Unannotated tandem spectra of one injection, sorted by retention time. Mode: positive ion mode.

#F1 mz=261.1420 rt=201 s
m/z	relative abundance
120.047	1000
188.119	328
98.939	227
103.018	148
116.952	116
113.000	104
86.057	96
132.049	81
110.036	81
121.051	77
105.034	75
91.016	67
189.122	46
114.057	44
130.033	42
170.077	42

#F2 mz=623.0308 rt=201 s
m/z	relative abundance
540.003	1000
623.031	893
477.984	383
558.014	346
475.988	228
393.962	219
455.982	182
229.134	137
413.969	134
415.964	124
331.942	111
183.124	101
541.005	92
351.949	86
120.047	74
457.978	73
289.929	72
211.122	71

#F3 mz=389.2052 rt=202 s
m/z	relative abundance
389.205	1000
331.196	390
387.190	229
120.047	228
110.036	150
129.070	130
84.041	91
329.180	85
86.057	78
332.198	76
70.023	69
157.078	49
136.045	48
130.033	44
229.115	40
112.052	33
265.069	32
183.124	32

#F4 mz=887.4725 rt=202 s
m/z	relative abundance
383.220	1000
229.135	364
627.351	349
887.472	207
384.223	195
480.276	138
365.208	132
245.109	131
286.160	122
628.354	115
217.112	103
263.123	100
360.181	99
337.212	95
399.194	57
530.297	54
155.053	52
183.124	50

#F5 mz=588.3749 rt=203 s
m/z	relative abundance
245.110	1000
217.112	696
211.122	587
183.124	586
358.202	492
120.047	255
86.057	226
324.215	201
588.374	190
246.113	189
231.150	177
471.291	166
441.301	151
359.205	141
70.022	128
199.157	124
218.116	119
443.296	118

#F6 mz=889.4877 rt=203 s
m/z	relative abundance
383.220	1000
229.134	383
627.348	338
889.483	189
384.223	188
887.470	138
286.161	132
217.112	130
245.110	128
365.207	128
360.181	125
628.350	121
263.123	112
480.277	96
337.212	88
155.053	68
211.122	67
183.124	65

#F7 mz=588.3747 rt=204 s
m/z	relative abundance
245.110	1000
217.112	758
183.124	642
211.122	634
358.202	444
120.047	337
86.057	252
246.113	196
324.216	188
231.150	173
471.291	170
70.022	167
588.374	164
441.300	143
199.157	135
359.205	134
218.115	121
443.296	116

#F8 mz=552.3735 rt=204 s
m/z	relative abundance
229.134	1000
211.122	520
183.124	417
230.138	156
70.022	124
86.057	99
324.214	94
212.125	84
552.372	59
342.227	46
184.128	44
120.047	44

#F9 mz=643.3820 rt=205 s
m/z	relative abundance
183.124	1000
342.227	787
211.122	692
155.053	543
127.054	249
284.124	221
343.230	201
229.134	163
245.167	159
217.112	150
302.135	146
184.128	131
120.048	130
70.022	126
399.194	125
484.288	97
212.125	97
245.110	87

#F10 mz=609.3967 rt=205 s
m/z	relative abundance
229.134	1000
268.149	356
183.124	339
211.122	150
230.138	144
70.022	131
143.088	85
171.086	70
269.151	70
439.285	69
511.285	69
120.047	62
353.243	55
86.057	55
381.239	46
184.128	43

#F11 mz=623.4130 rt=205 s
m/z	relative abundance
540.004	1000
229.135	569
477.984	375
558.014	312
393.962	214
475.988	208
183.124	201
455.982	192
282.166	155
413.969	151
211.122	128
415.965	127
331.941	126
541.006	103
70.022	84
351.948	84
289.929	82
230.138	82

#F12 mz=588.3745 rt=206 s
m/z	relative abundance
245.110	1000
217.112	745
183.124	728
211.122	705
358.201	433
120.047	354
86.057	293
263.122	203
246.113	198
324.215	196
231.150	186
70.022	179
588.374	148
471.292	143
199.157	137
218.115	134
441.300	133
359.205	125

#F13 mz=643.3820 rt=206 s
m/z	relative abundance
183.124	1000
342.226	683
211.122	658
155.053	555
127.054	262
284.123	224
302.136	171
120.047	166
217.112	144
245.167	144
343.230	142
229.134	134
70.022	129
184.128	122
245.110	114
86.057	104
399.193	102
212.125	102

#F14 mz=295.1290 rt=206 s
m/z	relative abundance
120.047	1000
130.033	186
222.106	174
113.000	145
103.018	111
121.050	85
91.016	51
131.039	47
84.041	41

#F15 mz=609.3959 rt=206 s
m/z	relative abundance
229.135	1000
183.124	385
268.149	284
120.047	281
70.023	191
86.057	186
211.123	184
129.069	172
110.036	149
136.044	138
230.137	130
511.282	118
155.053	93
244.111	85
171.086	83
143.087	78
197.105	70
159.063	70

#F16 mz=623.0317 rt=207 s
m/z	relative abundance
540.004	1000
623.031	880
477.985	372
558.015	327
475.989	233
393.961	232
455.981	199
413.969	145
415.965	141
331.942	116
229.134	112
183.124	111
541.006	87
289.928	79
351.948	74
211.123	69
457.977	66
302.134	66

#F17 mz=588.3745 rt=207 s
m/z	relative abundance
211.122	1000
183.124	932
245.110	904
263.122	903
217.113	778
120.047	423
86.057	401
358.202	399
70.022	310
324.215	246
246.113	169
231.150	159
199.158	154
588.374	145
229.134	140
471.290	139
218.116	138
264.124	125

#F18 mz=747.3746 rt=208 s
m/z	relative abundance
233.109	1000
261.106	434
376.177	249
234.112	148
469.240	128
372.182	100
279.118	93
86.057	91
70.023	90
211.122	81
262.109	79
183.124	65
377.180	59
116.037	57
470.242	52
136.045	48

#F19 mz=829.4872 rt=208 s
m/z	relative abundance
441.301	1000
211.123	687
829.486	474
183.124	473
361.177	426
324.216	425
242.094	374
599.317	370
217.112	329
712.404	310
486.230	274
442.304	262
231.151	255
389.172	224
571.325	190
684.409	135
685.425	134
245.109	134

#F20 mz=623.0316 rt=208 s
m/z	relative abundance
540.004	1000
623.031	792
477.984	358
558.014	324
393.963	238
475.988	203
455.982	203
413.969	159
415.964	138
331.941	131
541.007	100
351.949	83
183.124	72
289.927	69
457.977	65
211.122	56
229.133	54
373.954	51

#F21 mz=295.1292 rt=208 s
m/z	relative abundance
120.047	1000
110.036	431
84.041	265
70.023	193
103.019	191
130.033	162
129.071	127
86.057	119
91.017	117
98.938	111
121.052	100
112.051	97
222.106	79
116.953	76
113.000	74
181.073	73
83.021	72
175.092	66

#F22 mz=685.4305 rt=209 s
m/z	relative abundance
211.122	1000
183.124	814
245.110	626
441.301	553
217.113	411
324.216	406
231.151	301
342.169	257
455.259	243
685.430	211
442.305	163
212.125	140
246.113	118
568.347	112
427.264	94
184.128	94
325.219	88
456.262	85

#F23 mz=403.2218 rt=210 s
m/z	relative abundance
331.197	1000
403.222	526
332.201	203

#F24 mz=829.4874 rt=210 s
m/z	relative abundance
441.300	1000
211.122	852
183.125	686
324.216	490
829.484	473
242.095	392
361.177	382
217.113	334
599.317	326
712.405	304
486.231	272
231.151	258
389.174	250
442.303	249
571.321	180
245.110	154
600.321	138
458.234	135

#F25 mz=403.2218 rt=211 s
m/z	relative abundance
331.197	1000
403.222	503
332.201	202

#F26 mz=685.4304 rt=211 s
m/z	relative abundance
211.122	1000
183.124	878
245.110	695
441.301	499
217.113	488
324.216	370
229.135	333
231.151	319
342.170	294
455.259	274
360.182	245
685.430	181
212.125	158
442.304	151
263.122	140
86.057	137
568.347	115
246.113	112

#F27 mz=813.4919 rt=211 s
m/z	relative abundance
441.301	1000
211.122	884
183.125	567
345.181	479
813.489	476
324.216	453
226.098	434
217.113	425
583.323	350
231.150	300
696.409	271
442.303	246
373.178	229
470.236	224
555.327	194
809.951	182
245.109	169
697.412	163

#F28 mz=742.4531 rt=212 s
m/z	relative abundance
211.122	1000
183.124	881
441.301	722
155.053	518
324.215	395
231.150	314
284.124	277
399.194	260
742.452	254
512.283	250
625.370	245
484.287	244
302.136	234
127.054	216
442.304	201
371.199	157
245.110	154
597.376	151

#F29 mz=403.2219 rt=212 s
m/z	relative abundance
331.197	1000
403.221	489
329.181	309
332.200	193
401.206	147
330.184	44

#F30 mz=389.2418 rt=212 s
m/z	relative abundance
389.242	1000
387.226	185
110.035	32
120.047	32
86.057	23
70.022	20
129.070	19
84.041	13
183.125	11
136.044	10
318.151	8
318.654	8
331.196	8

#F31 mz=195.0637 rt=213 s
m/z	relative abundance
138.035	1000
110.036	285
195.063	279
123.010	125
83.020	71
139.038	52

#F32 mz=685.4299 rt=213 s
m/z	relative abundance
211.122	1000
183.124	859
245.110	656
229.134	572
217.113	520
473.270	470
360.181	467
441.301	427
263.121	362
342.171	332
324.214	310
86.057	247
120.047	234
685.431	231
169.107	214
231.150	213
683.417	211
70.022	211

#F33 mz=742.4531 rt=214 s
m/z	relative abundance
211.122	1000
183.124	903
441.300	696
155.053	513
324.215	396
231.151	310
284.123	260
399.195	249
742.449	248
484.288	240
625.370	232
302.136	224
512.284	223
127.054	218
442.304	197
371.199	154
245.109	149
217.112	142

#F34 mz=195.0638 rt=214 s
m/z	relative abundance
138.035	1000
195.064	284
110.036	271
123.010	158
139.037	56
83.020	56
109.005	50

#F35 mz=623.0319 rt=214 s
m/z	relative abundance
540.004	1000
623.032	838
477.985	405
558.015	354
393.962	256
475.989	246
455.982	186
415.964	148
413.970	146
331.942	133
351.949	107
541.006	92
289.928	84
457.977	68
290.912	48
353.944	47
269.920	45
287.932	44

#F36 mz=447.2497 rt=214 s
m/z	relative abundance
447.250	1000
389.242	267
390.246	70
375.226	54
120.047	30
110.036	26
331.195	23
86.056	20
70.022	19
129.071	19
273.151	15
376.231	14
84.041	13
391.247	12

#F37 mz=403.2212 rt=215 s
m/z	relative abundance
329.181	1000
401.206	415
331.196	339
403.223	172
330.184	154
110.036	84
129.070	78
120.047	70
70.022	52
332.201	48
84.041	46
183.124	44

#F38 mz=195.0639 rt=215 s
m/z	relative abundance
138.035	1000
195.064	281
110.036	267
123.009	154
83.020	70
109.004	41

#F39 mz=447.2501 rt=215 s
m/z	relative abundance
447.250	1000
389.242	303
390.247	75
110.036	30
120.047	25
129.070	25
375.224	24
331.196	23
445.232	19
136.045	17
86.057	17
331.161	15
84.041	13

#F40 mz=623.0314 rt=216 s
m/z	relative abundance
540.003	1000
623.032	781
477.984	388
558.014	336
393.962	240
475.988	210
455.982	205
413.970	146
415.964	143
331.942	126
351.949	97
541.007	85
289.928	68
457.979	60
269.921	49
291.923	47
395.957	46
353.946	46

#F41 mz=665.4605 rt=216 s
m/z	relative abundance
229.134	1000
183.124	315
211.122	292
324.215	204
227.155	180
439.284	164
230.138	135
199.156	106
342.227	106
86.057	87
70.023	81
326.194	65
325.219	54
120.048	46
212.126	45
595.329	44
437.302	43
440.287	40

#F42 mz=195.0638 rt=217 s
m/z	relative abundance
138.035	1000
195.064	288
110.036	287
123.010	168
83.020	78
154.045	40

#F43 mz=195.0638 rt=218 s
m/z	relative abundance
138.035	1000
110.036	279
195.064	223
123.009	155
83.020	87
109.004	54

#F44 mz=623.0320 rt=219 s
m/z	relative abundance
540.004	1000
623.032	812
477.984	386
558.014	341
393.962	233
475.989	228
455.981	197
415.965	151
413.968	143
331.942	115
541.007	84
289.928	83
351.949	80
457.979	60
353.943	50
329.946	50
395.958	46
290.912	44

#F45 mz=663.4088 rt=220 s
m/z	relative abundance
229.134	1000
322.164	286
183.124	215
230.138	153
70.022	113
239.120	66
323.167	61
211.122	51

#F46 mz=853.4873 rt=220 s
m/z	relative abundance
183.124	1000
413.174	801
385.179	722
623.318	463
266.097	430
595.323	414
211.122	396
510.230	383
441.301	348
324.216	227
624.321	211
386.181	178
414.178	162
596.325	146
217.113	125
511.235	114
482.234	113
184.128	110

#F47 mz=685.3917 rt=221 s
m/z	relative abundance
685.391	1000
572.303	321
229.136	91
573.306	91
429.241	40
475.248	39
461.268	36
183.124	36
120.048	31
348.179	25
211.122	20
70.022	19
574.310	19
133.054	18
245.111	17
322.163	14
230.139	14

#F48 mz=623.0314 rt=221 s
m/z	relative abundance
540.003	1000
623.031	803
477.985	378
558.015	335
393.962	251
475.988	240
455.982	211
413.969	162
415.966	141
331.942	127
351.949	106
541.006	97
289.928	78
457.978	68
353.944	56
287.932	52
373.955	49
269.920	44

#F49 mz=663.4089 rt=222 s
m/z	relative abundance
229.134	1000
322.163	265
183.124	232
230.137	159
70.022	129
239.120	79
323.167	60
211.121	53

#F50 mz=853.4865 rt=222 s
m/z	relative abundance
183.125	1000
211.122	654
441.300	629
413.174	627
385.178	522
324.215	355
266.096	269
623.317	264
595.324	252
625.370	227
229.135	218
217.112	207
510.230	198
231.151	175
442.302	171
387.230	159
512.284	129
685.430	128

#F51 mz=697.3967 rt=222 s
m/z	relative abundance
183.124	1000
211.122	754
257.111	515
469.239	302
201.115	216
86.057	209
326.197	208
70.023	203
356.150	185
229.134	151
354.171	149
467.261	136
372.180	135
229.114	129
212.125	117
441.243	116
184.127	116
116.035	101

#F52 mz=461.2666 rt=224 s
m/z	relative abundance
389.242	1000
461.266	695
390.245	273

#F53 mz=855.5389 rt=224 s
m/z	relative abundance
441.301	1000
211.123	802
183.125	716
855.538	672
324.215	519
625.374	354
217.112	327
387.231	317
597.375	295
229.133	292
512.284	274
268.149	234
738.456	201
155.054	186
274.140	181
685.431	178
245.109	176
231.149	174

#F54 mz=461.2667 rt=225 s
m/z	relative abundance
389.242	1000
461.266	588
390.246	264

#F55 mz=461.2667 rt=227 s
m/z	relative abundance
389.242	1000
461.267	593
390.246	276
387.226	82
459.250	65

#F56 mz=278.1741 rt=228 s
m/z	relative abundance
191.061	1000
218.087	693
117.036	638
233.112	614
105.034	539
205.078	513
91.016	450
179.059	379
203.063	364
155.057	354
204.070	330
178.052	288
192.067	255
278.174	244
129.038	229
115.020	155
193.076	141
217.079	130

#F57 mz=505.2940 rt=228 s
m/z	relative abundance
505.294	1000
447.287	202
448.291	48
433.272	24
389.242	16
331.197	13
120.047	13
129.069	11
371.197	10
429.241	9
70.023	8
449.292	8

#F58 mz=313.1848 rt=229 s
m/z	relative abundance
313.185	1000
271.134	187
110.037	25
272.140	16
84.041	16
98.939	13
185.047	11
86.058	10
112.051	9
167.035	8
120.048	8

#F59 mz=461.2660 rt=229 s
m/z	relative abundance
387.226	1000
459.250	502
389.241	360
388.231	200
461.266	168
390.245	82
337.240	60
129.070	42
319.228	42
412.275	40

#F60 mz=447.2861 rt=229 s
m/z	relative abundance
445.271	1000
447.286	934
110.035	79
120.047	75
129.070	66
84.041	43

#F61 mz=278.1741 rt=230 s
m/z	relative abundance
191.061	1000
218.087	656
117.036	649
233.112	573
205.078	558
105.034	526
91.016	502
203.062	389
155.057	383
179.060	355
204.070	342
178.052	320
192.067	277
129.038	234
278.174	214
115.020	166
217.080	150
193.076	147

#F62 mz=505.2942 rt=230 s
m/z	relative abundance
505.295	1000
447.286	231
448.289	60
503.280	28
110.036	23
129.069	21
120.048	20
86.056	18
389.242	16
136.044	15
70.022	14
331.163	13
389.207	11
449.293	10
429.246	10

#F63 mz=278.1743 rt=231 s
m/z	relative abundance
191.062	1000
218.088	673
233.112	600
117.036	591
205.078	548
105.034	527
91.016	480
155.057	396
179.060	372
204.071	365
203.063	340
192.067	295
178.052	284
278.175	225
129.038	204
193.076	140
115.020	140
217.079	113

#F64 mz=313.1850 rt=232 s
m/z	relative abundance
313.185	1000
271.135	160
84.041	26
110.037	25
272.138	24
98.937	17
129.069	15
120.046	13
84.005	9
112.051	8
172.049	8
289.056	7
70.022	7
195.068	7

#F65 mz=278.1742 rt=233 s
m/z	relative abundance
191.061	1000
117.036	678
218.088	664
205.078	627
105.034	576
233.112	568
91.016	534
204.070	375
203.063	364
155.057	360
179.059	353
178.052	309
192.067	271
278.174	233
129.037	214
193.077	156
115.020	142
217.079	132

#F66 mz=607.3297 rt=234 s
m/z	relative abundance
607.331	1000
120.048	206
535.306	205
110.036	189
129.069	148
536.310	135
183.123	133
229.135	128
211.121	121
86.057	107
136.045	96
201.097	91
549.315	89
217.111	77
155.055	72
70.021	72
197.106	69
195.061	69

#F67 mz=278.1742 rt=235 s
m/z	relative abundance
191.061	1000
218.087	628
117.036	593
233.112	558
205.078	528
105.034	518
91.016	483
179.060	394
204.069	352
203.063	332
155.057	297
178.052	287
192.066	285
278.174	231
129.038	194
193.076	182
217.080	155
115.020	132

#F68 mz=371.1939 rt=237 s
m/z	relative abundance
371.193	1000
313.184	309
329.144	135
110.036	61
314.188	57
271.135	39
120.048	39
70.023	32
84.041	25
330.150	25
129.070	25
295.176	23
136.044	22
252.952	20
130.035	19
98.939	18
247.913	13

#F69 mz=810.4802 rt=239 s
m/z	relative abundance
229.135	1000
183.124	415
469.238	270
211.122	143
372.182	119
230.137	118
70.022	105
439.284	98
582.327	79
470.241	76
86.057	72
441.242	67
554.331	52
184.128	51

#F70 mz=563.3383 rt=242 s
m/z	relative abundance
563.338	1000
505.331	130
506.333	33
491.314	15
447.287	13
429.239	9
561.320	8
492.320	7
371.195	7
507.342	7
331.197	6
389.244	6
120.048	6

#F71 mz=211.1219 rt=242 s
m/z	relative abundance
169.049	1000
193.051	815
211.122	605
138.096	599
70.022	440
98.023	431
154.045	424
167.032	250
86.057	216
72.003	175
183.124	166
114.057	157
170.051	124
137.039	118
194.055	103
115.020	102
110.032	99
166.097	86

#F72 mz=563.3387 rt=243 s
m/z	relative abundance
563.339	1000
505.331	154
506.335	44
561.317	15
129.069	14
447.290	13
371.195	10
429.238	10
389.205	9
136.043	8
507.338	8
389.240	8
70.022	8
110.036	7
331.194	7
487.313	7
429.279	6

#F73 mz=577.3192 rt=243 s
m/z	relative abundance
577.318	1000
505.295	541
506.299	145
447.284	120
519.310	58
507.299	32
136.043	31
575.305	25
129.072	24
389.204	23

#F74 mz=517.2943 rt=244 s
m/z	relative abundance
445.272	1000
517.296	760
446.274	236
447.285	190
448.288	56
129.070	45

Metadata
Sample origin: Paenibacillus
MS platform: impact HD
Preparation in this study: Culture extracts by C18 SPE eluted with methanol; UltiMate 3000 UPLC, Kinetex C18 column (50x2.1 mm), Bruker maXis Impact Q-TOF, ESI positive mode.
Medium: Nutrient Broth
Time: 96 h
Material: bacterial culture extract
Project: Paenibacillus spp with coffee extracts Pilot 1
